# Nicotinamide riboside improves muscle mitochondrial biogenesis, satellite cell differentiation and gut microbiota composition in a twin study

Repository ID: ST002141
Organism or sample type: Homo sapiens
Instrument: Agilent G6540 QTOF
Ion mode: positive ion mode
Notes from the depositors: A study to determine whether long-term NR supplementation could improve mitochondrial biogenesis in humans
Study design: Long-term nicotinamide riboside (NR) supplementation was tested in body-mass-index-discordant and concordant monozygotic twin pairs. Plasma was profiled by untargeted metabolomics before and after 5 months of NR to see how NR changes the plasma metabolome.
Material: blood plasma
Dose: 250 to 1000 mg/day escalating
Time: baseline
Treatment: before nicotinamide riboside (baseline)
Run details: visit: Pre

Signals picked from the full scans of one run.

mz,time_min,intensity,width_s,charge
306.889,1.26,4.7e2,17,-
369.349,1.26,3.9e2,6,-
322.288,1.27,7.0e2,5,-
585.374,1.27,6.9e2,2,-
111.055,1.27,4.7e2,8,-
152.104,1.27,3.9e2,6,-
352.319,1.27,3.7e2,4,-
201.104,1.28,6.1e2,17,-
158.961,1.28,4.5e2,29,-
136.050,1.28,3.9e2,6,-
211.142,1.28,3.8e2,5,-
601.471,1.29,5.9e2,7,-
193.146,1.29,4.9e2,4,-
280.238,1.29,4.5e2,21,-
313.329,1.29,4.0e2,7,-
453.346,1.29,3.6e2,12,-
229.198,1.30,8.0e2,20,-
285.297,1.30,6.6e2,16,-
440.356,1.30,5.4e2,4,-
365.342,1.30,5.4e2,8,-
228.233,1.30,5.3e2,6,-
114.065,1.31,6.2e2,6,-
213.195,1.31,5.6e2,26,-
208.170,1.31,4.2e2,4,-
199.180,1.31,3.8e2,4,-
508.579,1.31,3.6e2,14,-
79.989,1.32,6.0e2,2,-
325.199,1.32,4.4e2,7,-
266.105,1.32,3.8e2,7,-
244.263,1.32,3.7e2,5,-
300.203,1.33,7.4e2,7,-
157.135,1.33,5.8e2,8,-
243.134,1.33,5.4e2,3,-
392.243,1.33,5.2e2,4,-
454.375,1.33,5.1e2,7,-
428.383,1.33,5.0e2,30,-
266.223,1.34,7.9e2,8,-
171.149,1.34,6.8e2,10,-
358.095,1.34,6.0e2,5,-
174.125,1.34,4.7e2,16,-
388.251,1.34,4.0e2,4,-
90.903,1.34,3.9e2,7,-
172.096,1.34,3.9e2,4,-
111.092,1.35,4.8e2,13,-
157.170,1.35,4.4e2,13,-
116.107,1.35,4.2e2,6,-
294.171,1.35,4.0e2,4,-
237.232,1.36,5.8e2,24,-
383.396,1.36,5.4e2,13,-
378.331,1.36,4.6e2,7,-
346.130,1.36,4.4e2,4,-
196.144,1.36,3.7e2,15,-
344.229,1.37,7.0e2,3,-
352.311,1.37,5.9e2,9,-
213.145,1.37,5.8e2,12,-
364.307,1.37,5.4e2,9,-
243.206,1.37,4.8e2,5,-
309.297,1.38,4.6e2,19,-
354.341,1.38,3.7e2,5,-
538.536,1.40,5.6e2,21,-
139.963,1.40,4.1e2,13,-
203.064,1.41,7.4e2,6,-
303.883,1.41,5.0e2,40,-
290.283,1.42,3.7e2,5,-
153.102,1.42,3.6e2,9,-
344.224,1.43,5.4e2,3,-
508.581,1.43,4.5e2,21,-
181.133,1.44,5.8e2,16,-
201.102,1.44,4.4e2,13,-
142.960,1.44,3.6e2,5,-
272.233,1.45,6.5e2,23,-
319.283,1.45,5.5e2,12,-
388.252,1.45,4.1e2,7,-
283.176,1.46,5.8e2,6,-
309.226,1.46,5.3e2,20,-
218.075,1.46,4.3e2,5,-
116.106,1.46,3.6e2,6,-
256.176,1.47,7.6e2,6,-
322.284,1.47,6.7e2,22,-
358.091,1.47,5.2e2,4,-
87.924,1.47,5.1e2,7,-
271.916,1.47,3.7e2,6,-
279.159,1.47,3.6e2,11,-
181.169,1.48,3.7e2,18,-
337.143,1.49,7.3e2,21,-
226.184,1.49,6.9e2,5,-
440.357,1.49,6.0e2,12,-
364.144,1.49,4.1e2,9,-
199.130,1.50,6.9e2,20,-
227.155,1.50,6.5e2,6,-
337.315,1.50,4.5e2,10,-
172.133,1.50,3.9e2,8,-
237.231,1.51,5.5e2,4,-
223.215,1.51,5.3e2,6,-
528.423,1.51,5.1e2,6,-
134.117,1.51,4.6e2,5,-
196.126,1.51,4.1e2,6,-
429.341,1.51,4.0e2,6,-
119.089,1.52,4.0e2,10,-
242.222,1.53,6.5e2,23,-
157.132,1.53,6.0e2,6,-
280.235,1.53,5.0e2,4,-
155.117,1.53,4.7e2,15,-
210.161,1.53,4.2e2,5,-
138.055,1.53,4.2e2,7,-
234.095,1.53,4.1e2,7,-
183.984,1.53,4.0e2,6,-
631.394,1.53,3.7e2,15,-
289.293,1.54,7.7e2,9,-
319.287,1.54,4.7e2,4,-
396.330,1.54,4.7e2,29,-
115.085,1.54,4.2e2,5,-
260.974,1.54,3.8e2,4,-
283.175,1.55,4.6e2,14,-
280.239,1.55,4.4e2,7,-
675.675,1.55,4.1e2,27,-
615.488,1.56,7.4e2,24,-
256.851,1.56,6.8e2,5,-
484.403,1.56,6.1e2,13,-
228.230,1.57,4.5e2,3,-
223.991,1.57,3.9e2,5,-
113.070,1.57,3.8e2,8,-
702.535,1.58,7.8e2,7,-
218.078,1.59,5.3e2,9,-
538.544,1.59,5.1e2,6,-
422.346,1.59,4.9e2,10,-
290.290,1.59,3.7e2,6,-
362.760,1.61,7.1e2,3,-
428.384,1.61,5.1e2,15,-
272.237,1.61,5.1e2,5,-
243.206,1.61,4.0e2,4,-
515.413,1.62,6.0e2,6,-
251.184,1.62,5.5e2,11,-
148.112,1.62,4.7e2,6,-
89.060,1.62,4.7e2,25,-
87.924,1.62,4.0e2,15,-
378.325,1.63,7.2e2,12,-
166.122,1.63,4.3e2,8,-
334.304,1.63,4.0e2,9,-
541.449,1.64,7.1e2,23,-
358.095,1.64,6.1e2,14,-
178.158,1.64,4.0e2,10,-
64.926,1.64,3.6e2,6,-
229.197,1.65,6.7e2,7,-
260.975,1.65,4.5e2,10,-
391.342,1.66,6.7e2,46,-
176.143,1.66,4.1e2,8,-
398.372,1.66,3.7e2,7,-
601.467,1.67,4.4e2,8,-
107.070,1.67,3.9e2,10,-
213.141,1.68,4.4e2,9,-
288.225,1.69,4.2e2,7,-
210.159,1.69,3.8e2,5,-
158.961,1.70,6.0e2,9,-
101.060,1.70,5.0e2,8,-
190.145,1.70,4.6e2,10,-
410.344,1.70,3.9e2,7,-
294.252,1.70,3.8e2,5,-
135.067,1.70,3.6e2,7,-
322.286,1.71,7.8e2,7,-
290.287,1.71,5.7e2,4,-
337.311,1.71,4.6e2,3,-
601.475,1.71,4.3e2,7,-
440.380,1.71,4.2e2,7,-
470.394,1.71,4.2e2,6,-
629.503,1.72,5.5e2,9,-
396.341,1.72,4.6e2,5,-
498.405,1.72,3.6e2,6,-
300.290,1.73,7.5e2,7,-
309.302,1.73,4.4e2,4,-
157.170,1.73,3.8e2,16,-
300.202,1.74,7.9e2,5,-
251.187,1.74,5.0e2,4,-
133.077,1.74,4.9e2,13,-
256.178,1.74,4.1e2,3,-
244.262,1.74,4.1e2,9,-
234.219,1.74,3.8e2,5,-
344.228,1.75,5.2e2,14,-
659.512,1.75,5.0e2,65,-
111.091,1.75,4.4e2,16,-
378.324,1.76,6.7e2,11,-
294.172,1.76,3.9e2,4,-
155.128,1.77,7.3e2,4,-
183.987,1.77,7.2e2,16,-
257.222,1.77,6.6e2,9,-
422.351,1.77,4.7e2,4,-
126.055,1.77,3.9e2,8,-
223.218,1.77,3.8e2,4,-
127.072,1.77,3.6e2,4,-
364.308,1.78,5.8e2,4,-
79.990,1.78,4.0e2,2,-
90.903,1.79,5.9e2,10,-
156.113,1.80,7.3e2,4,-
109.076,1.80,6.1e2,5,-
300.291,1.80,5.6e2,6,-
213.196,1.80,5.5e2,18,-
304.890,1.80,5.0e2,25,-
237.232,1.81,6.7e2,31,-
59.060,1.82,7.8e2,3,-
124.039,1.82,4.3e2,21,-
